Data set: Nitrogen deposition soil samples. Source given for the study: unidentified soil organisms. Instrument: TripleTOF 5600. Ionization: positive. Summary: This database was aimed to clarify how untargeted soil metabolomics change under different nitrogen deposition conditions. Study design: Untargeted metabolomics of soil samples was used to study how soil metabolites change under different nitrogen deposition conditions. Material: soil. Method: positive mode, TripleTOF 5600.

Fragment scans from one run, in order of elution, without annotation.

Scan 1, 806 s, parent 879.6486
| mz | intensity |
| :--- | :--- |
| 195.036 | 100 |
| 879.648 | 78 |
| 667.604 | 26 |
| 685.614 | 18 |
| 685.641 | 14 |
| 723.601 | 11 |
| 116.970 | 11 |
| 667.635 | 7 |
| 401.352 | 5 |
| 384.325 | 5 |
| 605.523 | 4 |
| 685.666 | 3 |
| 88.937 | 3 |
| 152.986 | 2 |

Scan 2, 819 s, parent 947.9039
| mz | intensity |
| :--- | :--- |
| 947.906 | 100 |
| 647.642 | 33 |
| 645.624 | 27 |
| 929.892 | 14 |
| 663.638 | 7 |
| 381.388 | 5 |
| 364.363 | 3 |
| 645.674 | 3 |
| 929.955 | 2 |
| 645.589 | 2 |
| 723.566 | 2 |
| 100.114 | 1 |
| 383.387 | 1 |
| 930.933 | 1 |

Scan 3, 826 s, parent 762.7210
| mz | intensity |
| :--- | :--- |
| 667.602 | 100 |
| 703.622 | 63 |
| 385.328 | 20 |
| 666.601 | 20 |
| 685.612 | 20 |
| 402.358 | 17 |
| 386.333 | 15 |
| 384.325 | 11 |
| 401.352 | 11 |
| 403.361 | 11 |
| 702.623 | 11 |
| 665.604 | 7 |
| 762.720 | 6 |
| 684.615 | 4 |

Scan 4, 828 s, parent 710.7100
| mz | intensity |
| :--- | :--- |
| 647.636 | 100 |
| 665.654 | 52 |
| 383.397 | 12 |
| 381.382 | 9 |
| 637.624 | 5 |
| 674.671 | 4 |
| 364.357 | 3 |
| 366.372 | 3 |
| 100.113 | 3 |
| 651.654 | 3 |
| 692.646 | 2 |

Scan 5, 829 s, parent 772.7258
| mz | intensity |
| :--- | :--- |
| 695.650 | 100 |
| 713.639 | 47 |
| 701.604 | 37 |
| 414.378 | 30 |
| 665.590 | 27 |
| 401.353 | 26 |
| 384.319 | 24 |
| 194.999 | 17 |
| 687.655 | 15 |
| 685.617 | 15 |
| 685.634 | 15 |
| 687.630 | 14 |
| 681.597 | 12 |
| 386.338 | 11 |

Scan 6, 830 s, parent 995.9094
| mz | intensity |
| :--- | :--- |
| 995.903 | 100 |
| 665.591 | 94 |
| 683.615 | 28 |
| 401.350 | 24 |
| 977.907 | 22 |
| 384.331 | 13 |
| 695.640 | 13 |
| 431.403 | 9 |
| 911.508 | 6 |
| 693.612 | 4 |
| 693.629 | 4 |
| 665.644 | 3 |
| 384.310 | 2 |

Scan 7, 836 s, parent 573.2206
| mz | intensity |
| :--- | :--- |
| 573.228 | 100 |
| 515.201 | 21 |
| 556.398 | 12 |
| 515.217 | 9 |
| 335.117 | 6 |
| 201.114 | 5 |
| 86.112 | 3 |
| 90.065 | 2 |
| 89.064 | 1 |
| 133.088 | 1 |
| 89.057 | 1 |

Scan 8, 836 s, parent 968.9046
| mz | intensity |
| :--- | :--- |
| 667.613 | 100 |
| 951.877 | 64 |
| 386.337 | 22 |
| 668.605 | 22 |
| 705.636 | 20 |
| 403.370 | 18 |
| 401.356 | 18 |
| 950.869 | 18 |
| 705.599 | 17 |
| 666.586 | 16 |
| 951.938 | 14 |
| 384.321 | 12 |
| 668.647 | 11 |
| 665.599 | 9 |

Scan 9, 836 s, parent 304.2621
| mz | intensity |
| :--- | :--- |
| 91.055 | 100 |
| 212.241 | 50 |
| 304.262 | 30 |
| 94.074 | 29 |
| 80.051 | 12 |
| 220.164 | 6 |
| 111.119 | 5 |
| 58.071 | 3 |

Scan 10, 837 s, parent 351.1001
| mz | intensity |
| :--- | :--- |
| 351.097 | 100 |
| 351.212 | 21 |

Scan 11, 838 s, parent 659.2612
| mz | intensity |
| :--- | :--- |
| 642.606 | 100 |
| 641.575 | 92 |
| 642.580 | 56 |
| 359.314 | 50 |
| 358.307 | 31 |
| 545.184 | 31 |
| 387.352 | 28 |
| 641.608 | 22 |
| 386.332 | 22 |
| 386.354 | 22 |
| 376.337 | 21 |
| 387.335 | 19 |
| 403.359 | 18 |
| 371.143 | 17 |

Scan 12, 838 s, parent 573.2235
| mz | intensity |
| :--- | :--- |
| 556.424 | 100 |
| 335.120 | 14 |
